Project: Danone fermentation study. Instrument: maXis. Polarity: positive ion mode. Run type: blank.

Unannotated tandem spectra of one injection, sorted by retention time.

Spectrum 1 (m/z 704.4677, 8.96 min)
> 81.0260;36
> 87.0426;45
> 99.0741;30
> 118.0921;37
> 133.9810;29
> 157.1209;132
> 177.0630;33
> 206.1355;32
> 215.1585;60
> 233.1753;40
> 235.1545;53
> 264.1797;27
> 285.0034;27
> 293.1744;30
> 337.1060;39
> 365.1353;477
> 366.1337;50
> 631.9563;29
> 681.9401;31
> 701.9938;152
> 702.4830;147
> 704.4716;999

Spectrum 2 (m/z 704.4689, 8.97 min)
> 87.0452;65
> 99.0769;79
> 100.0828;52
> 101.0706;40
> 117.0888;43
> 157.1201;116
> 177.1151;122
> 206.1405;49
> 264.1885;41
> 285.2474;41
> 291.2082;51
> 312.0783;83
> 337.1183;65
> 338.1018;55
> 365.1340;695
> 366.1386;88
> 607.3729;41
> 665.5853;49
> 701.4752;60
> 701.9888;300
> 702.4852;275
> 704.4672;999

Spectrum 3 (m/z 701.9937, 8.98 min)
> 81.0299;154
> 100.0792;172
> 101.0932;117
> 117.0894;234
> 157.1200;359
> 264.1852;132
> 293.6965;135
> 322.2240;168
> 337.1056;340
> 365.1294;498
> 366.0597;154
> 485.3019;124
> 526.3462;143
> 670.3952;121
> 681.4630;154
> 681.9843;296
> 698.4489;999
> 698.9498;450
> 699.4725;680
> 699.9860;728
> 700.4932;183
> 701.9887;944

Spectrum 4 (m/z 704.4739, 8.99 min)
> 77.0577;36
> 87.0429;57
> 115.0711;57
> 157.1210;65
> 185.1301;39
> 206.1324;75
> 233.1677;47
> 235.1598;54
> 264.1788;44
> 295.8322;39
> 337.0949;40
> 365.1337;976
> 366.1351;118
> 429.2729;49
> 661.4630;39
> 680.1754;40
> 681.4723;72
> 682.9713;40
> 701.9881;238
> 702.4972;132
> 702.9681;52
> 704.4683;999

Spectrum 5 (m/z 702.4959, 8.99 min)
> 81.0286;327
> 99.0803;221
> 157.1177;354
> 206.1358;180
> 235.1556;281
> 253.8556;212
> 264.1789;170
> 337.1003;152
> 365.1376;999
> 400.7817;249
> 402.3601;184
> 443.7687;152
> 516.8496;166
> 645.9598;180
> 646.4385;175
> 682.4725;161
> 698.4583;299
> 698.9512;341
> 699.4653;792
> 699.9739;944
> 700.4631;456
> 702.4921;962

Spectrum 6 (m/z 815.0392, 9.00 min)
> 87.0429;195
> 117.0880;43
> 157.0966;68
> 173.1165;42
> 203.1237;55
> 267.1760;43
> 293.8102;46
> 319.2078;44
> 337.1038;125
> 350.1083;47
> 365.1304;50
> 366.1517;41
> 587.4728;55
> 587.5477;52
> 764.9736;44
> 785.5288;75
> 791.5342;101
> 811.9370;52
> 812.0692;348
> 812.5583;216
> 813.0568;137
> 815.0374;999

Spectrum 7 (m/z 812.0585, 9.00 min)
> 87.0420;453
> 117.0936;111
> 145.0896;111
> 175.1381;183
> 184.0742;150
> 273.1962;114
> 287.2023;132
> 337.1062;177
> 365.1294;198
> 416.3143;117
> 444.2687;108
> 459.1941;126
> 526.2665;108
> 587.5430;120
> 603.3943;126
> 661.4509;117
> 769.0361;114
> 791.5291;177
> 792.0268;282
> 809.5795;108
> 810.0917;183
> 812.0610;999

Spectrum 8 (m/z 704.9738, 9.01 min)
> 87.0418;141
> 99.0782;85
> 157.1232;217
> 175.1325;110
> 291.2190;107
> 359.0316;59
> 365.1375;999
> 365.7590;61
> 366.1327;213
> 395.3636;76
> 429.2799;90
> 430.0572;66
> 545.3539;75
> 603.4120;115
> 681.4764;73
> 701.4739;107
> 701.9818;127
> 702.2910;76
> 702.4982;154
> 702.5524;73
> 702.9871;90
> 704.9708;947

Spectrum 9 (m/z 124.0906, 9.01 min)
> 83.0584;999
> 107.0592;470
> 116.9719;294

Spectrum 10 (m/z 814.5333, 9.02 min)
> 87.0427;222
> 115.0743;47
> 117.0867;27
> 175.1346;37
> 186.1184;30
> 200.1241;43
> 203.1328;48
> 229.1410;35
> 258.1601;38
> 272.1822;29
> 287.1884;31
> 337.1027;63
> 365.1334;58
> 561.3705;27
> 587.5445;41
> 765.4883;28
> 791.5256;37
> 792.0403;26
> 793.0291;26
> 812.0618;350
> 812.5620;430
> 814.5370;999

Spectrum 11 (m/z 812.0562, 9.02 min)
> 87.0422;583
> 117.0891;237
> 145.0882;107
> 175.1368;167
> 203.1290;152
> 337.1036;252
> 365.1307;132
> 371.2440;132
> 374.7393;112
> 429.2801;110
> 503.3163;110
> 587.5397;274
> 588.5512;164
> 791.5395;239
> 792.0304;197
> 792.5261;177
> 808.0350;197
> 809.5252;147
> 809.5911;142
> 810.0773;167
> 810.3803;105
> 812.0586;999

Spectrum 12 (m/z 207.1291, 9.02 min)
> 83.0585;188
> 84.0409;30
> 84.0553;26
> 124.0857;283
> 125.0749;29
> 148.0853;564
> 165.0568;40
> 165.1124;999
> 166.0967;280
> 167.1032;48
